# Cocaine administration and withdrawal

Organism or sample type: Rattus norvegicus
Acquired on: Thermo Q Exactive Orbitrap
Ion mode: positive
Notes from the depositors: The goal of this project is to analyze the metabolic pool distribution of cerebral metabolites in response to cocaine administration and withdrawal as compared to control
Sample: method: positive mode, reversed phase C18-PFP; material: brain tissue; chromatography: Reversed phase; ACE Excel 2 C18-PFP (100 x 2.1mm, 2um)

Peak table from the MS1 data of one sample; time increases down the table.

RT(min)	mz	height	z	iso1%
0.62	193.0	9.0e4	-	-
0.62	159.1	8.5e4	-	-
0.62	782.5	8.5e4	1	45
0.62	630.6	8.4e4	1	52
0.62	462.8	8.1e4	-	-
0.62	714.7	7.7e4	-	-
0.62	730.6	7.5e4	-	-
0.62	394.8	7.4e4	-	-
0.62	209.1	6.7e4	-	-
0.62	798.6	6.5e4	-	-
0.62	698.6	6.5e4	-	-
0.62	614.6	6.5e4	-	-
0.62	746.5	6.3e4	-	-
0.62	766.4	6.0e4	1	55
0.62	664.7	5.9e4	-	-
0.62	932.5	5.7e4	-	-
0.62	512.7	5.5e4	-	-
0.62	681.9	5.4e4	-	-
0.62	655.7	5.1e4	-	-
0.62	667.3	4.7e4	-	-
0.62	610.8	4.5e4	-	-
0.62	580.7	4.4e4	-	-
0.62	784.5	4.3e4	-	-
0.62	588.9	4.3e4	-	-
0.62	529.9	4.3e4	-	-
0.62	480.8	4.1e4	-	-
0.62	598.6	3.9e4	-	-
0.62	579.8	3.8e4	-	-
0.62	818.1	3.6e4	-	-
0.62	710.1	3.2e4	-	-
0.62	841.1	3.2e4	-	-
0.62	791.8	3.1e4	-	-
0.62	723.7	3.1e4	-	-
0.62	673.8	3.0e4	-	-
0.62	504.9	2.9e4	-	-
0.63	546.6	9.9e4	-	-
0.63	442.8	9.5e4	-	-
0.63	171.0	9.1e4	-	-
0.63	97.1	8.2e4	-	-
0.63	310.8	8.1e4	-	-
